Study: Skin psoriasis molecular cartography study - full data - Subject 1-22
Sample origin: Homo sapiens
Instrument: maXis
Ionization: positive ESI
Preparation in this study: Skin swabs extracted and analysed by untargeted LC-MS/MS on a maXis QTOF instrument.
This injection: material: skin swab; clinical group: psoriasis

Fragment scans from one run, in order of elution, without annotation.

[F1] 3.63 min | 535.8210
89.0582: 43 / 133.0876: 100 / 134.0887: 11 / 177.1124: 82 / 178.1162: 19 /
190.0515: 12 / 221.1327: 17 / 243.0174: 8 / 254.1417: 12 / 277.0941: 8 /
283.1729: 12 / 284.1761: 13 / 305.1570: 11 / 386.2310: 8 / 415.2460: 9 /
435.2280: 9 / 516.3118: 10 / 525.3253: 16 / 527.3037: 58 / 528.3181: 15 /
533.3795: 8 / 535.8202: 32

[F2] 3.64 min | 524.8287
89.0590: 36 / 90.0566: 5 / 117.0904: 7 / 133.0862: 100 / 135.0959: 7 /
175.0963: 11 / 177.1118: 67 / 178.1095: 6 / 181.0483: 14 / 182.0580: 7 /
183.0654: 7 / 195.1203: 6 / 209.1016: 6 / 221.1348: 16 / 232.1287: 9 /
238.1223: 6 / 266.1687: 6 / 269.0332: 6 / 283.1743: 13 / 313.2079: 7 /
397.2359: 7 / 509.3121: 7

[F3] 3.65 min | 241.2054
95.0890: 11 / 121.1040: 13 / 123.1184: 36 / 125.0323: 12 / 125.1240: 11 /
135.0779: 9 / 185.1190: 10 / 185.1436: 8 / 189.0941: 17 / 205.0287: 6 /
209.1580: 9 / 241.2051: 100

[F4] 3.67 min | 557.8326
87.0463: 17 / 89.0601: 15 / 133.0861: 100 / 135.0986: 9 / 161.1181: 7 /
166.1005: 11 / 177.1143: 96 / 178.1116: 8 / 218.1045: 11 / 221.1436: 15 /
225.0732: 10 / 232.1328: 14 / 239.1474: 15 / 254.1444: 7 / 265.1712: 11 /
283.1735: 24 / 287.1501: 8 / 353.2254: 10 / 494.2879: 8 / 546.8510: 11 /
547.8395: 10 / 549.3243: 15

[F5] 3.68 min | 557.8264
89.0575: 25 / 99.0455: 14 / 117.0568: 17 / 131.0681: 17 / 133.0854: 100 /
159.0627: 15 / 175.1046: 19 / 177.1136: 74 / 221.1425: 47 / 227.1068: 29 /
233.1819: 17 / 263.1477: 15 / 267.1574: 17 / 273.0991: 15 / 283.1754: 33 /
327.1933: 18 / 353.2347: 14 / 375.1137: 15 / 395.2238: 19 / 411.0893: 14 /
435.2310: 25 / 445.2534: 14

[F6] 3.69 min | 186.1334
75.0267: 21 / 97.0994: 17 / 135.0842: 16 / 143.0916: 18 / 145.1063: 34 /
147.0794: 17 / 163.1156: 100 / 163.1639: 11 / 163.7950: 6 / 163.9397: 7 /
164.1222: 26 / 179.9825: 15 / 181.1283: 70 / 186.1307: 58

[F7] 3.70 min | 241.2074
84.0802: 69 / 95.0837: 100 / 140.1432: 55 / 150.0984: 78 / 163.1139: 82 /
183.1029: 76 / 205.1981: 61 / 211.0711: 55 / 221.1023: 72 / 224.1319: 79 /
227.0200: 69 / 237.0345: 64

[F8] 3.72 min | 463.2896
100.0725: 9 / 115.9821: 12 / 175.1458: 10 / 181.0518: 11 / 183.0845: 9 /
185.0781: 15 / 209.1436: 9 / 233.0758: 11 / 239.1686: 14 / 245.1355: 9 /
253.1129: 15 / 259.0406: 13 / 281.1313: 12 / 283.1702: 11 / 295.0968: 8 /
403.2288: 8 / 411.2448: 9 / 427.1457: 9 / 444.1039: 11 / 461.2281: 11 /
461.2728: 13 / 463.2914: 100

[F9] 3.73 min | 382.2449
95.0461: 13 / 103.0767: 20 / 118.0958: 20 / 123.0449: 22 / 149.1337: 23 /
161.0515: 13 / 165.0500: 25 / 175.1406: 25 / 196.1012: 24 / 215.1246: 100 /
233.1049: 19 / 251.1250: 24 / 272.9157: 15 / 287.0832: 20 / 329.1514: 22 /
347.2017: 11 / 349.1615: 24 / 349.2291: 12 / 361.0501: 26 / 363.2141: 13 /
365.2069: 12 / 367.2001: 23

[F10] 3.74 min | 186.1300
83.0838: 13 / 89.0385: 7 / 99.0648: 24 / 121.0717: 10 / 121.0950: 10 /
124.0833: 12 / 125.9864: 10 / 127.0924: 21 / 145.0996: 5 / 163.1151: 100 /
164.1197: 14 / 170.0569: 16 / 180.0208: 8 / 181.0199: 9 / 181.1252: 47 /
186.1319: 92

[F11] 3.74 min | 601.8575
87.0435: 11 / 89.0479: 12 / 89.0612: 21 / 117.0902: 19 / 131.0691: 16 /
133.0871: 80 / 166.0890: 24 / 175.0960: 24 / 177.1133: 100 / 221.1372: 29 /
265.1667: 12 / 283.1738: 18 / 287.1742: 11 / 309.1958: 16 / 421.2408: 11 /
429.2810: 12 / 437.2279: 11 / 548.3681: 13 / 591.3697: 14 / 593.8538: 13 /
599.3907: 13 / 601.8506: 15

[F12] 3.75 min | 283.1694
107.0476: 95 / 127.0409: 15 / 189.1524: 8 / 195.1254: 10 / 219.0535: 12 /
223.1064: 11 / 237.1729: 10 / 245.1108: 11 / 245.1632: 5 / 265.0955: 12 /
267.1933: 9 / 283.1655: 100

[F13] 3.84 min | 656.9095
87.0463: 20 / 89.0573: 14 / 90.0688: 11 / 131.0715: 14 / 133.0856: 100 /
143.1178: 13 / 161.1149: 11 / 175.0946: 14 / 177.1146: 72 / 178.1083: 11 /
188.0816: 10 / 201.1271: 12 / 221.1396: 18 / 223.1502: 10 / 273.1468: 11 /
283.1743: 12 / 327.2008: 15 / 328.2068: 12 / 442.2724: 13 / 513.1465: 10 /
515.8028: 11 / 655.1940: 18

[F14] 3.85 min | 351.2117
105.0719: 4 / 133.0983: 5 / 185.0744: 5 / 187.0885: 5 / 189.1232: 4 /
191.0665: 5 / 192.1005: 5 / 217.0849: 7 / 228.1246: 5 / 230.7529: 2 /
235.1004: 5 / 249.1475: 4 / 251.1238: 4 / 277.0935: 4 / 288.0863: 3 /
291.1188: 3 / 303.1187: 4 / 332.1645: 4 / 338.1138: 5 / 349.1956: 9 /
351.2130: 100

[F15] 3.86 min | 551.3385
133.0852: 12 / 153.0595: 16 / 162.0006: 12 / 167.0716: 20 / 177.0133: 13 /
178.0960: 14 / 191.0883: 14 / 221.0653: 12 / 229.0817: 18 / 281.0824: 14 /
283.0902: 21 / 308.1013: 14 / 309.1109: 13 / 310.1652: 13 / 333.0995: 13 /
347.1822: 18 / 370.1448: 14 / 375.9741: 17 / 382.9260: 15 / 448.9593: 14 /
489.0771: 17 / 551.3364: 100

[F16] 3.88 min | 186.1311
120.0445: 17 / 127.0927: 13 / 129.1534: 5 / 145.0961: 10 / 163.1149: 100 /
164.1201: 19 / 165.1052: 12 / 181.1271: 33 / 186.1291: 67

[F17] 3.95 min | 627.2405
121.0633: 6 / 149.0584: 7 / 153.0551: 5 / 153.0912: 5 / 167.0729: 13 /
177.0538: 11 / 181.0495: 7 / 191.0683: 13 / 205.0914: 6 / 209.0830: 100 /
210.0874: 9 / 263.0875: 4 / 264.0957: 9 / 271.1278: 4 / 313.1015: 5 /
351.2212: 4 / 417.1532: 22 / 418.1549: 4 / 445.1222: 4 / 478.0032: 4 /
624.0198: 4

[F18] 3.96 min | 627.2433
116.0598: 5 / 161.0626: 5 / 177.0559: 15 / 181.0495: 17 / 181.0829: 11 /
191.0729: 10 / 192.0757: 7 / 193.0499: 6 / 195.0620: 6 / 207.0648: 7 /
207.1111: 6 / 209.0806: 100 / 210.0839: 13 / 265.1417: 6 / 281.0808: 5 /
325.1130: 7 / 357.1263: 6 / 367.1083: 7 / 417.1504: 8 / 418.1548: 7 /
609.2299: 8 / 624.0288: 8

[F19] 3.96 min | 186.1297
77.0037: 9 / 79.0223: 17 / 127.0921: 17 / 161.0954: 7 / 163.1171: 85 /
164.1147: 31 / 181.1251: 100

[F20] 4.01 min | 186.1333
93.0324: 16 / 99.0554: 4 / 100.0616: 9 / 127.0944: 7 / 144.9796: 5 /
145.1115: 5 / 163.1154: 100 / 164.1140: 26 / 169.0816: 10 / 181.1271: 58 /
181.9518: 6 / 182.1232: 13 / 183.1313: 8 / 186.1299: 75

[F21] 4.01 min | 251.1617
131.0642: 2 / 211.1272: 11 / 251.1586: 100

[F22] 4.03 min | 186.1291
75.0274: 8 / 85.0630: 7 / 97.9920: 4 / 102.0972: 6 / 127.0916: 11 /
163.1148: 100 / 164.1186: 7 / 167.1124: 6 / 181.1225: 20 / 186.1313: 73

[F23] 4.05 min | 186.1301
105.0517: 4 / 107.0472: 4 / 145.1029: 21 / 146.1101: 4 / 163.1142: 100 /
164.1162: 14 / 168.1084: 5 / 168.1457: 4 / 171.1143: 5 / 181.1261: 45 /
182.1251: 4 / 186.1307: 80

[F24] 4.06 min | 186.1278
99.0609: 7 / 107.0486: 4 / 121.0676: 10 / 125.0545: 4 / 127.0895: 6 /
145.1048: 22 / 162.9783: 5 / 163.1142: 100 / 164.1249: 10 / 164.1530: 5 /
181.1228: 36 / 182.1248: 4 / 186.1313: 93

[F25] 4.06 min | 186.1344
89.0405: 6 / 113.0958: 4 / 121.0630: 6 / 127.0964: 14 / 142.0405: 7 /
145.1033: 6 / 163.1162: 95 / 164.1169: 21 / 167.1086: 4 / 181.1252: 29 /
182.1313: 8 / 186.1319: 100

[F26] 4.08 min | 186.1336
107.0526: 12 / 126.0789: 4 / 127.0898: 6 / 145.1017: 11 / 163.0490: 6 /
163.1144: 100 / 164.1154: 16 / 165.1220: 4 / 167.1429: 4 / 181.1266: 31 /
182.1280: 10 / 186.1305: 63

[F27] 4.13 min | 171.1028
99.0444: 80 / 101.0257: 53 / 107.0858: 43 / 111.0416: 26 / 150.0149: 25 /
153.1303: 23 / 171.1037: 100

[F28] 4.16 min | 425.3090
117.0913: 100 / 118.0905: 30 / 127.1084: 12 / 133.0835: 24 / 149.0546: 12 /
175.0777: 16 / 175.1304: 62 / 177.1490: 14 / 233.1776: 51 / 251.1850: 35 /
258.9882: 12 / 291.2204: 15 / 292.2279: 16 / 309.1093: 12 / 310.7703: 14 /
337.1061: 13 / 357.0422: 14 / 365.0042: 11 / 374.2508: 13 / 377.1207: 20 /
423.2287: 13 / 425.3041: 88

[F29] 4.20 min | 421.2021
87.0469: 28 / 89.0587: 24 / 117.0908: 38 / 129.0957: 26 / 133.0844: 33 /
149.0241: 30 / 177.1099: 25 / 213.1108: 34 / 213.1258: 40 / 227.1269: 42 /
235.1248: 26 / 245.0927: 31 / 245.1362: 28 / 279.1387: 62 / 307.1342: 36 /
343.1499: 57 / 367.1502: 27 / 383.1941: 63 / 384.1872: 25 / 401.2133: 100 /
402.2169: 43 / 421.1963: 39

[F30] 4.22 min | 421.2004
97.0323: 51 / 175.0931: 31 / 183.0807: 30 / 192.0783: 39 / 213.1109: 38 /
213.1345: 32 / 217.1213: 32 / 224.1225: 37 / 227.1271: 50 / 231.1258: 100 /
237.1297: 33 / 245.1364: 38 / 261.1308: 30 / 297.1489: 100 / 307.1407: 35 /
325.1404: 43 / 358.2211: 30 / 383.2130: 46 / 384.1881: 43 / 401.1992: 39 /
419.2247: 62 / 419.2617: 78

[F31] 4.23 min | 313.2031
157.1084: 8 / 161.0895: 12 / 183.1250: 10 / 249.1523: 12 / 277.1699: 8 /
278.1278: 6 / 280.2112: 9 / 313.2024: 100

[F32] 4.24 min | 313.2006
195.0990: 6 / 213.0934: 7 / 250.9208: 6 / 271.1513: 14 / 295.1978: 7 /
311.1275: 5 / 313.2010: 100

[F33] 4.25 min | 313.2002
95.0879: 15 / 129.0684: 10 / 133.0992: 9 / 167.1052: 10 / 173.1297: 6 /
185.1287: 12 / 190.1354: 7 / 196.1039: 13 / 209.1571: 7 / 224.0661: 10 /
241.1019: 5 / 244.1187: 8 / 276.1610: 9 / 277.2228: 11 / 295.1945: 7 /
295.2210: 9 / 297.2110: 12 / 313.1960: 100

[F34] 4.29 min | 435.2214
147.0792: 21 / 161.0591: 17 / 171.0875: 19 / 197.1350: 16 / 209.0989: 18 /
216.1483: 14 / 248.1111: 20 / 253.1694: 44 / 254.1131: 18 / 254.1669: 16 /
263.1416: 44 / 281.1845: 18 / 283.1740: 17 / 293.1531: 32 / 297.1566: 15 /
303.1379: 24 / 339.1580: 90 / 357.1705: 34 / 397.2011: 60 / 415.2097: 100 /
416.2220: 24 / 435.2179: 24

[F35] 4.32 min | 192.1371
119.0497: 65 / 192.1402: 100

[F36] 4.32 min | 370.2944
101.0537: 100 / 167.0706: 49 / 183.0624: 65 / 190.0613: 96 / 228.9839: 100 /
261.1643: 58 / 290.1942: 84 / 293.1246: 98 / 305.0358: 51 / 327.9473: 96 /
337.0917: 49 / 337.2037: 49 / 351.2747: 84 / 354.1268: 65

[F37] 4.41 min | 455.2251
89.0577: 6 / 95.0499: 4 / 117.0876: 3 / 133.0818: 3 / 152.0707: 4 /
155.1101: 4 / 177.1013: 3 / 211.0950: 12 / 225.1549: 3 / 226.1442: 3 /
245.1311: 3 / 267.1237: 6 / 283.1771: 4 / 303.0900: 3 / 317.1562: 4 /
381.1860: 6 / 408.2525: 3 / 417.0565: 3 / 436.2993: 3 / 438.1388: 3 /
452.2641: 3 / 455.2293: 100

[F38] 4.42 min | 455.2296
89.0632: 7 / 123.0441: 4 / 133.0897: 5 / 171.0831: 6 / 174.0825: 5 /
176.1334: 5 / 189.1040: 4 / 201.0916: 5 / 207.0714: 4 / 211.0928: 15 /
233.0850: 4 / 233.1140: 4 / 257.1279: 4 / 269.1295: 4 / 277.0950: 4 /
284.1639: 4 / 326.9159: 4 / 426.2382: 5 / 438.3213: 4 / 453.2117: 7 /
453.2616: 8 / 455.2277: 100

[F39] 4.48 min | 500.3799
85.0644: 14 / 86.0943: 18 / 99.0821: 15 / 117.0902: 100 / 125.0938: 19 /
133.0868: 54 / 149.0590: 16 / 175.0964: 15 / 175.1320: 54 / 233.1744: 36 /
283.1781: 15 / 292.2180: 15 / 309.2304: 24 / 349.2561: 14 / 355.1610: 18 /
365.1423: 15 / 483.2798: 16 / 483.3494: 73 / 483.3785: 51 / 484.3587: 44 /
498.1571: 17 / 500.3860: 52

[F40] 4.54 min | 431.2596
87.0426: 6 / 89.0549: 8 / 101.0635: 8 / 135.1176: 10 / 174.0770: 10 /
177.1159: 11 / 195.1389: 7 / 221.1358: 7 / 233.1618: 7 / 237.0060: 6 /
243.1254: 12 / 255.1201: 9 / 293.1744: 7 / 295.1029: 7 / 369.1839: 13 /
373.2344: 8 / 393.0527: 4 / 410.3276: 4 / 413.6731: 5 / 415.0865: 4 /
415.2353: 6 / 431.2604: 100

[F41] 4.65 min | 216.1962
95.0858: 7 / 97.0998: 9 / 117.9998: 6 / 155.1418: 5 / 156.1414: 7 /
163.0284: 7 / 199.1689: 15 / 200.1758: 7 / 216.1983: 100

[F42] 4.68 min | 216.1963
95.0826: 13 / 100.9976: 17 / 111.0800: 18 / 199.1719: 44 / 212.9959: 9 /
216.1978: 100

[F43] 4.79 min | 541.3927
89.0546: 22 / 117.0881: 93 / 118.0950: 30 / 133.0849: 47 / 143.1027: 18 /
149.1310: 19 / 175.1330: 100 / 177.1079: 18 / 195.1275: 26 / 222.1548: 20 /
223.1610: 22 / 251.1901: 25 / 263.2127: 23 / 283.1771: 23 / 287.1969: 20 /
291.2186: 35 / 311.0969: 21 / 327.1944: 46 / 340.9269: 20 / 349.2480: 22 /
424.4824: 21 / 539.2802: 24

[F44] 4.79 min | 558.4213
89.0633: 8 / 90.0663: 10 / 117.0928: 42 / 132.0747: 14 / 133.0800: 10 /
157.0740: 8 / 175.1323: 34 / 177.1176: 19 / 190.1362: 9 / 213.1199: 9 /
228.1265: 8 / 240.2303: 9 / 259.0570: 9 / 268.2018: 9 / 269.0293: 9 /
291.2166: 14 / 335.1837: 8 / 345.2179: 9 / 349.1948: 10 / 541.3999: 38 /
542.4084: 17 / 558.4236: 100

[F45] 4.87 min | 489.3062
119.0470: 7 / 133.0832: 5 / 155.1072: 5 / 173.0938: 5 / 177.1139: 6 /
183.1125: 6 / 193.0677: 5 / 209.1212: 7 / 217.1254: 5 / 221.1513: 8 /
257.2218: 5 / 277.1475: 7 / 317.2259: 5 / 391.1814: 5 / 409.1541: 6 /
413.2594: 5 / 444.3121: 6 / 456.3029: 6 / 471.2760: 7 / 472.2583: 5 /
487.2822: 5 / 489.2997: 100

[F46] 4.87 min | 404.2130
91.0510: 7 / 105.0693: 47 / 106.0737: 12 / 115.0757: 7 / 119.0494: 9 /
121.0640: 47 / 123.0722: 9 / 129.0550: 7 / 131.0688: 7 / 147.0665: 6 /
190.0903: 8 / 233.1168: 8 / 233.1589: 6 / 253.1387: 7 / 265.1089: 6 /
267.1238: 44 / 268.1365: 11 / 279.1952: 9 / 296.2292: 6 / 297.2413: 6 /
387.1808: 100 / 388.1860: 55

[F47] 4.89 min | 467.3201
93.0753: 22 / 101.0597: 100 / 111.0798: 18 / 116.0734: 20 / 117.0884: 28 /
139.0362: 19 / 143.1031: 18 / 163.0733: 22 / 217.1451: 17 / 224.1141: 20 /
235.0865: 16 / 252.1941: 18 / 265.1792: 18 / 266.1776: 16 / 276.1861: 17 /
283.0767: 22 / 319.1828: 15 / 369.1505: 19 / 425.2832: 17 / 447.1127: 16 /
453.2208: 23 / 465.2455: 25

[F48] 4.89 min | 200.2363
160.0874: 7 / 200.2398: 100

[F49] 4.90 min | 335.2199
86.0965: 7 / 187.1271: 5 / 195.0754: 4 / 201.1244: 6 / 207.0974: 4 /
220.9742: 6 / 228.0469: 7 / 235.1158: 5 / 241.0215: 4 / 249.1886: 6 /
264.8766: 7 / 268.2003: 3 / 275.1704: 4 / 279.2361: 14 / 293.2073: 4 /
333.1632: 5 / 333.2090: 11 / 335.2221: 100

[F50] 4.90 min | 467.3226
101.0600: 100 / 112.0858: 12 / 139.0527: 14 / 171.1397: 24 / 177.1142: 9 /
184.0792: 19 / 187.1104: 14 / 193.1585: 10 / 200.2383: 11 / 208.0998: 13 /
209.1180: 20 / 221.1336: 13 / 232.1115: 9 / 233.1830: 13 / 252.0879: 12 /
278.0883: 10 / 319.1244: 17 / 347.2198: 8 / 411.2715: 10 / 464.2976: 11 /
465.2879: 11 / 467.3159: 14

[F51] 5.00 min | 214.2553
93.0695: 13 / 179.1741: 7 / 196.0061: 6 / 214.2525: 100

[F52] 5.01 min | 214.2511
98.9772: 4 / 214.2527: 100

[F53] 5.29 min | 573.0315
98.9876: 19 / 121.0998: 16 / 133.0831: 16 / 169.0261: 100 / 174.9925: 16 /
177.1142: 18 / 177.1328: 16 / 201.0036: 21 / 245.0368: 30 / 267.0046: 52 /
289.1454: 76 / 290.1505: 43 / 291.1439: 42 / 323.0321: 21 / 344.1900: 19 /
370.2591: 16 / 384.2224: 16 / 386.2253: 17 / 397.2224: 20 / 415.2339: 24 /
497.0242: 36 / 573.0289: 33

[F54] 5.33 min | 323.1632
107.0493: 11 / 137.0587: 9 / 137.0940: 8 / 151.0767: 10 / 154.9339: 7 /
157.0666: 18 / 171.0842: 7 / 176.0827: 55 / 177.0941: 16 / 216.1136: 15 /
224.0885: 10 / 225.0947: 8 / 227.1057: 7 / 231.0945: 9 / 236.0834: 10 /
243.1026: 8 / 269.1122: 12 / 269.1891: 8 / 275.1150: 8 / 289.1767: 7 /
308.1429: 12 / 323.1681: 100

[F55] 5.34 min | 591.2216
118.0903: 16 / 137.0609: 52 / 161.0566: 22 / 175.0782: 24 / 178.1201: 15 /
189.0885: 33 / 199.0938: 24 / 203.1110: 15 / 205.0506: 14 / 207.0662: 20 /
210.1442: 16 / 219.1020: 19 / 227.1373: 20 / 247.0601: 100 / 266.1300: 15 /
284.1747: 14 / 289.1496: 15 / 325.2608: 16 / 327.1577: 56 / 437.2501: 14 /
519.3495: 14 / 536.3754: 16

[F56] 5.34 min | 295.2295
123.0827: 52 / 125.0925: 34 / 135.1144: 31 / 139.1120: 29 / 151.1485: 39 /
153.1254: 42 / 167.1099: 27 / 175.1318: 48 / 189.1109: 30 / 207.1393: 52 /
209.1510: 57 / 210.0697: 36 / 232.2151: 16 / 237.1538: 19 / 258.1862: 29 /
277.2134: 100 / 278.2297: 43 / 279.2306: 13

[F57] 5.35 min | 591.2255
95.0804: 18 / 131.0679: 23 / 133.0866: 21 / 137.0605: 36 / 159.0789: 21 /
175.0686: 29 / 189.0900: 78 / 190.1002: 17 / 203.1159: 24 / 204.1101: 18 /
220.1316: 19 / 221.0723: 18 / 241.1620: 18 / 242.2013: 18 / 243.1140: 21 /
247.0565: 100 / 277.1268: 18 / 289.1441: 62 / 311.1288: 30 / 325.2552: 18 /
327.1538: 44 / 591.2194: 23

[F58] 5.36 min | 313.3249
142.9389: 13 / 170.1009: 4 / 175.0949: 18 / 263.2336: 7 / 268.2642: 77 /
269.2743: 11 / 275.2127: 6 / 277.1725: 8 / 277.2096: 21 / 285.2863: 7 /
293.2128: 8 / 295.1358: 9 / 295.1709: 6 / 295.2256: 23 / 296.2315: 22 /
311.1326: 26 / 313.3233: 100

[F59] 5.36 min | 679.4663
103.0544: 4 / 124.0436: 4 / 133.0629: 3 / 160.9894: 5 / 175.1175: 3 /
261.2158: 5 / 273.1806: 4 / 292.2209: 4 / 311.1243: 4 / 317.9432: 3 /
352.2747: 3 / 413.2825: 4 / 414.1966: 4 / 417.2709: 4 / 453.2571: 4 /
472.3406: 3 / 530.3174: 4 / 594.2400: 3 / 641.3503: 7 / 641.3898: 3 /
648.3453: 3 / 679.4600: 100

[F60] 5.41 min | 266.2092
95.0844: 7 / 97.1002: 11 / 107.0728: 6 / 155.0697: 12 / 207.1062: 10 /
229.1631: 12 / 249.1832: 9 / 249.2547: 9 / 266.2115: 100

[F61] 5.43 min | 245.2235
95.0844: 7 / 109.0943: 10 / 110.1037: 6 / 124.0910: 7 / 183.1750: 8 /
184.1330: 4 / 226.1763: 5 / 226.2142: 38 / 227.1995: 100 / 228.2012: 20

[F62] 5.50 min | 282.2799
123.0817: 36 / 142.0483: 12 / 166.1667: 35 / 199.1699: 51 / 203.1754: 30 /
211.2076: 42 / 217.1627: 41 / 221.1254: 26 / 231.1167: 45 / 237.2182: 31 /
241.2229: 25 / 252.2672: 100 / 253.1782: 33 / 254.2871: 26 / 264.2792: 34 /
265.2223: 26

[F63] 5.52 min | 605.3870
101.0606: 8 / 133.0819: 5 / 137.0898: 5 / 171.1007: 6 / 194.1409: 6 /
211.1434: 8 / 221.1861: 5 / 227.1282: 6 / 270.2173: 5 / 278.1561: 7 /
283.2930: 7 / 289.1383: 6 / 311.1851: 6 / 336.2249: 6 / 345.2033: 6 /
365.2491: 5 / 403.1716: 7 / 405.2346: 5 / 475.2668: 6 / 602.4252: 5 /
603.3884: 7 / 605.3904: 100
